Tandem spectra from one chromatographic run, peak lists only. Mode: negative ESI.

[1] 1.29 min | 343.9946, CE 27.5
343.9951: 68% | 300.0047: 100% | 256.0164: 59% | 245.9948: 19% | 227.9839: 32% | 164.0725: 12% | 127.1231: 12% | 104.9288: 15% | 103.9213: 29% | 91.9775: 15% | 53.0436: 9%

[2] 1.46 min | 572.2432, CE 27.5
572.2433: 26% | 514.2844: 100% | 474.3661: 4% | 371.1012: 4% | 248.7740: 3% | 91.9752: 10% | 60.8864: 4%

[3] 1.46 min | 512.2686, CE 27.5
512.2693: 100% | 213.8094: 2% | 140.9645: 3% | 91.9788: 4% | 91.9736: 6% | 56.9209: 5%

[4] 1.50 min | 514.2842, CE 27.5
514.2849: 100% | 57.1451: 5%

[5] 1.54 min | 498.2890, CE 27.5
498.2898: 100% | 91.9764: 1% | 85.0792: 1%

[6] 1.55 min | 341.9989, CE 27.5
341.9994: 50% | 298.0100: 100% | 254.0196: 47% | 243.9990: 10% | 225.9897: 24% | 150.9605: 8% | 101.9259: 15% | 92.0262: 8% | 91.9759: 11%

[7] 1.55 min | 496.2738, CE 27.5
496.2733: 100% | 271.2278: 60% | 91.9764: 14% | 91.9714: 6%

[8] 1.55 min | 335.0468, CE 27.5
335.0477: 100% | 291.0581: 88% | 289.0449: 7% | 277.0430: 6% | 212.7900: 5% | 209.0553: 18% | 179.0815: 8% | 91.9743: 9%

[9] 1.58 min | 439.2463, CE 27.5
161.8132: 100% | 150.0457: 82% | 83.1029: 99% | 69.9960: 77% | 64.9755: 73%

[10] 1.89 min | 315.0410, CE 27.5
315.0417: 100% | 289.0619: 4% | 271.0517: 12% | 229.0413: 1% | 227.0629: 1% | 199.0302: 2%

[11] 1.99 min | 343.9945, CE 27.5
343.9952: 58% | 300.0052: 100% | 274.0261: 6% | 271.9746: 7% | 256.0158: 53% | 245.9949: 15% | 227.9843: 24% | 212.0266: 7% | 203.9609: 5% | 167.9641: 3% | 158.9636: 14% | 104.9293: 9% | 103.9216: 19% | 87.9260: 5%

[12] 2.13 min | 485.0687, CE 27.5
459.9774: 48% | 91.9770: 100% | 65.0007: 34%

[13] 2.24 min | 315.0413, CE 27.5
315.0419: 100% | 297.2442: 1% | 289.0625: 4% | 271.0523: 13% | 257.8822: 1% | 241.0610: 1% | 229.0409: 1% | 227.0625: 2% | 208.0065: 1% | 199.0313: 2% | 195.1235: 1% | 102.9740: 1% | 91.9754: 1% | 61.9995: 1% | 54.8920: 1%

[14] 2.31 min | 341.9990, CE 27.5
341.9996: 90% | 298.0098: 100% | 254.0196: 39% | 91.9744: 54% | 71.9059: 31%

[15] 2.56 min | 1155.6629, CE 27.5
1114.5084: 17% | 933.0443: 17% | 849.4529: 16% | 577.9144: 17% | 552.3116: 82% | 541.1572: 14% | 528.3119: 73% | 348.8476: 15% | 327.2326: 47% | 317.1828: 15% | 303.2336: 100% | 283.2439: 20% | 224.0704: 23% | 160.1076: 13%

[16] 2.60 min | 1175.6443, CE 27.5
680.4386: 8% | 504.3076: 10% | 303.2327: 10% | 224.0698: 10% | 133.1071: 7% | 112.9872: 100% | 95.9685: 7% | 91.9899: 8% | 91.9737: 12% | 83.0586: 6%

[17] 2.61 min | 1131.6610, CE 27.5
552.3109: 5% | 528.3912: 4% | 528.3101: 75% | 504.3093: 7% | 327.2328: 4% | 303.2332: 100% | 279.2341: 10% | 259.2425: 5% | 242.0813: 5% | 224.0699: 12%

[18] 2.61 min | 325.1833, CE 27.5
325.1847: 100% | 183.0125: 2% | 91.9771: 1%

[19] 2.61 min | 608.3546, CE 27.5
504.3099: 4% | 279.2328: 17% | 91.9738: 4% | 89.0251: 100%

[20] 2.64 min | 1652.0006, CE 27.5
1033.7388: 22% | 712.6493: 24% | 552.3101: 24% | 529.3212: 27% | 528.3066: 100% | 505.3082: 23% | 504.3086: 67% | 304.2382: 22% | 303.2351: 98% | 280.2386: 31% | 279.2337: 59% | 224.0699: 23% | 195.6633: 17% | 145.9812: 17% | 121.1080: 11%

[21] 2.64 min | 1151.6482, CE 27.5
836.2747: 4% | 592.1550: 4% | 525.7115: 4% | 504.3118: 14% | 455.1984: 4% | 279.2336: 13% | 249.0835: 5% | 132.8867: 5% | 112.9871: 100% | 101.9163: 4% | 101.8657: 4% | 91.9743: 23% | 89.0253: 8% | 84.1110: 4%

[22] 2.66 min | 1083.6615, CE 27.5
504.3101: 87% | 279.2332: 100% | 224.0701: 9%

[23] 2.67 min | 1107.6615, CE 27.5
528.3098: 79% | 504.3101: 90% | 303.2333: 100% | 279.2333: 98% | 259.2443: 5% | 242.0810: 5% | 224.0700: 19% | 91.9739: 3%

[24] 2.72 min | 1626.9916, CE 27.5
528.3076: 49% | 504.3095: 100% | 352.4513: 9% | 303.2336: 33% | 279.2327: 64% | 271.4129: 9% | 182.4049: 7%

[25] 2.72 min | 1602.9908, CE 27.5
504.3101: 100% | 331.0434: 3% | 279.2330: 81% | 279.2023: 4% | 224.0698: 6%

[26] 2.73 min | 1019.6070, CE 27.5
845.9311: 9% | 831.6877: 7% | 627.3746: 7% | 500.2784: 33% | 476.2803: 11% | 336.6900: 6% | 303.2332: 100% | 279.2334: 33% | 259.2434: 10% | 202.1322: 8% | 196.0383: 11% | 181.2028: 7% | 118.0053: 7% | 108.9483: 7% | 91.9791: 12% | 91.9728: 22% | 85.0577: 6%

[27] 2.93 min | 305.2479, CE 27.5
305.2490: 100% | 261.3578: 7% | 228.9712: 10% | 168.3422: 7% | 91.9750: 13%

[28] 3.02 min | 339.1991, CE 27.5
339.2002: 100% | 277.2502: 1% | 183.0133: 3% | 91.9741: 1% | 50.0260: 1%

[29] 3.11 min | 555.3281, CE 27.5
551.1823: 6% | 481.3137: 45% | 330.2519: 8% | 256.2370: 100% | 255.2333: 65% | 224.0701: 15% | 221.9432: 6% | 221.1427: 5% | 186.1106: 6% | 91.9785: 10% | 91.9731: 11% | 59.0137: 16% | 52.9593: 5%

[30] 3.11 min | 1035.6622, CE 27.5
480.3100: 100% | 255.2334: 94% | 224.0700: 8% | 91.9745: 5%

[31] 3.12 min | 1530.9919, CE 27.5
480.3101: 100% | 255.2334: 72% | 224.0699: 6%

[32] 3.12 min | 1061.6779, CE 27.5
506.3255: 47% | 480.3099: 63% | 281.2488: 100% | 255.2334: 50% | 242.0803: 3% | 224.0697: 6%

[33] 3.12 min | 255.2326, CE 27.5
255.2335: 100% | 91.9742: 1%

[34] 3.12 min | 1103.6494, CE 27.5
480.3093: 17% | 437.2939: 3% | 255.2327: 13% | 112.9871: 100% | 91.9774: 12%

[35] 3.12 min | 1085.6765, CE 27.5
1050.5409: 4% | 789.3392: 5% | 697.1718: 4% | 664.3311: 4% | 641.8621: 5% | 530.3264: 71% | 480.3093: 71% | 305.2850: 5% | 305.2491: 100% | 255.2336: 71% | 224.0702: 17% | 153.0595: 4% | 141.8990: 4% | 91.9783: 9% | 91.9725: 7% | 79.9013: 3%

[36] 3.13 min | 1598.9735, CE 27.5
1477.8314: 16% | 1475.4995: 14% | 1335.5662: 13% | 480.3111: 67% | 255.2343: 22% | 251.6459: 8% | 242.5921: 9% | 197.3332: 8% | 190.7669: 8% | 175.0417: 8% | 168.8817: 7% | 126.4314: 7% | 120.2729: 6% | 112.9872: 100%

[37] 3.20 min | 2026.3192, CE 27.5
1206.6105: 8% | 1112.3857: 8% | 631.2255: 8% | 553.8398: 6% | 522.6431: 7% | 481.3155: 14% | 480.3102: 100% | 296.7862: 6% | 285.9214: 5% | 256.2367: 5% | 255.2331: 62% | 171.5451: 6% | 159.3768: 4% | 139.2668: 4%

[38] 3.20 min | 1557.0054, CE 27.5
1487.6556: 4% | 1262.6963: 5% | 517.3732: 3% | 506.3264: 54% | 480.3098: 100% | 355.6110: 3% | 336.5775: 4% | 281.2488: 36% | 255.2333: 71% | 224.0709: 7%

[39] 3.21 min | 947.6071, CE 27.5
777.4958: 4% | 452.2780: 40% | 255.2335: 100% | 196.0401: 7% | 91.9730: 11%

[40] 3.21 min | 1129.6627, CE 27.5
988.1704: 8% | 506.3267: 12% | 480.3117: 14% | 281.2474: 7% | 222.9472: 5% | 127.9985: 5% | 112.9872: 100% | 91.9742: 14%

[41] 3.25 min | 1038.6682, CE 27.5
929.6557: 35% | 638.4266: 45% | 631.6761: 36% | 340.4159: 35% | 255.2324: 42% | 240.9232: 30% | 91.9782: 100% | 91.9718: 58%

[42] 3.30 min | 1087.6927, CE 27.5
506.3256: 100% | 281.2489: 95% | 224.0698: 9%

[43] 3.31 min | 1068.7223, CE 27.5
675.8860: 25% | 513.3680: 98% | 480.3105: 57% | 478.2939: 20% | 427.9827: 19% | 288.2928: 66% | 255.2325: 89% | 165.9320: 18% | 154.1871: 20% | 122.1165: 18% | 92.0763: 17% | 91.9743: 100%

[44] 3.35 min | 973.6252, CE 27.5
478.2957: 20% | 458.9185: 20% | 452.2788: 64% | 281.2477: 59% | 255.2333: 100% | 239.7430: 15% | 230.7457: 18% | 163.0099: 17% | 94.0101: 16% | 91.9794: 21% | 91.9731: 63%

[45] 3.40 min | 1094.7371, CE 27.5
593.6994: 24% | 513.3683: 100% | 506.3238: 71% | 346.0730: 22% | 329.9268: 27% | 288.2932: 69% | 281.2492: 87% | 97.8919: 19% | 91.9761: 58%

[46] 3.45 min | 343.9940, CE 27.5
343.9951: 63% | 300.0049: 100% | 273.1978: 6% | 256.0160: 60% | 245.9952: 7% | 227.9847: 20% | 172.9798: 7% | 158.9645: 11% | 124.9323: 6% | 104.9295: 11% | 103.9216: 20% | 91.9725: 7% | 52.9954: 5%

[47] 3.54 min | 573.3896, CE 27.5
519.8035: 5% | 513.3694: 36% | 490.7521: 6% | 470.8218: 5% | 288.2927: 100% | 271.9398: 5% | 224.0695: 10% | 91.9778: 11% | 91.9728: 10% | 77.9713: 4%

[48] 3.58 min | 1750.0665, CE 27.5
1505.5836: 99% | 1125.5192: 100% | 915.9616: 77% | 521.4955: 76% | 317.9938: 66% | 138.5320: 51% | 123.2093: 39% | 120.5815: 52%

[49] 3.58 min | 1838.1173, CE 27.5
1568.3424: 99% | 905.7402: 87% | 904.2244: 100% | 674.8448: 80% | 651.7339: 89% | 510.4769: 72% | 259.5435: 60% | 248.4437: 57% | 184.1295: 55%

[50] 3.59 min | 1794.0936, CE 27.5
1541.0079: 85% | 756.3373: 100% | 536.0233: 63% | 287.6866: 59% | 201.4562: 51% | 151.6358: 51% | 131.0348: 35%

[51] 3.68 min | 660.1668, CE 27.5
602.1632: 100% | 570.1714: 42% | 540.1663: 5% | 526.1820: 26% | 511.1613: 17% | 91.9732: 6% | 66.9098: 5%

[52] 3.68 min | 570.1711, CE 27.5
570.1735: 31% | 526.1816: 75% | 525.1726: 22% | 511.1581: 100% | 450.8334: 14% | 430.8026: 16% | 91.9781: 22% | 91.9729: 26%

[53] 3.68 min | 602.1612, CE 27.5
549.9857: 38% | 269.7125: 41% | 91.9741: 100% | 73.0660: 27%

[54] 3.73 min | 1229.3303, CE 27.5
843.7319: 13% | 615.1718: 45% | 527.1906: 100% | 512.1711: 26% | 192.7779: 12% | 136.1652: 10% | 91.9746: 30%

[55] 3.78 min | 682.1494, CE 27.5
629.0172: 15% | 624.1447: 100% | 541.8227: 14% | 511.1592: 16% | 383.6949: 13% | 280.7402: 13% | 121.1583: 12% | 100.8818: 11% | 91.9753: 48% | 54.0831: 8%

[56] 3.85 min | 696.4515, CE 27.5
696.4571: 100% | 411.0429: 30% | 302.2931: 35% | 204.9875: 37% | 95.0232: 35% | 91.9781: 49% | 91.9734: 42% | 52.0408: 24%

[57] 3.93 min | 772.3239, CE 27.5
618.9375: 44% | 355.7100: 47% | 320.9297: 52% | 276.2340: 45% | 224.9071: 43% | 112.9871: 100% | 91.9762: 81%

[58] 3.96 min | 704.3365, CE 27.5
651.1463: 35% | 606.8486: 33% | 270.7643: 32% | 165.1567: 30% | 112.9873: 68% | 91.9742: 100% | 88.0725: 28%

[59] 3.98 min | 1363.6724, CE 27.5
1154.4327: 100% | 363.6895: 85% | 128.9682: 73% | 112.9874: 92% | 97.9202: 92%

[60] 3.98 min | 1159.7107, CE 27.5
508.3390: 17% | 283.2643: 14% | 112.9872: 100% | 91.9756: 17%

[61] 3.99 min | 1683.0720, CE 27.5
979.0677: 14% | 540.9059: 12% | 508.3418: 100% | 491.1848: 15% | 322.5554: 11% | 283.2634: 55% | 274.9957: 13% | 220.6781: 10% | 152.7527: 9% | 135.5986: 9%

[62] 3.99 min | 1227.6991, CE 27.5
1199.4053: 7% | 1124.1968: 6% | 860.5281: 7% | 852.5399: 7% | 532.7521: 6% | 508.3394: 5% | 310.8568: 5% | 180.9741: 5% | 112.9871: 100% | 108.9490: 5% | 91.9785: 24% | 91.9720: 19%

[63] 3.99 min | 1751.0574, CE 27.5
1072.3693: 86% | 639.6469: 73% | 607.5864: 76% | 534.9526: 83% | 508.3418: 100% | 451.3895: 65% | 402.0558: 68% | 365.5854: 64% | 355.0019: 67% | 283.2651: 98% | 171.4349: 52% | 152.8766: 40% | 128.4211: 38%

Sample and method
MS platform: Thermo Q Exactive Orbitrap
Study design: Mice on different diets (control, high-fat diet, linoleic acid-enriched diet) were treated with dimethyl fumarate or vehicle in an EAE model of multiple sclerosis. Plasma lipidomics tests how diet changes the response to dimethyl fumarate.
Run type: pooled QC
Run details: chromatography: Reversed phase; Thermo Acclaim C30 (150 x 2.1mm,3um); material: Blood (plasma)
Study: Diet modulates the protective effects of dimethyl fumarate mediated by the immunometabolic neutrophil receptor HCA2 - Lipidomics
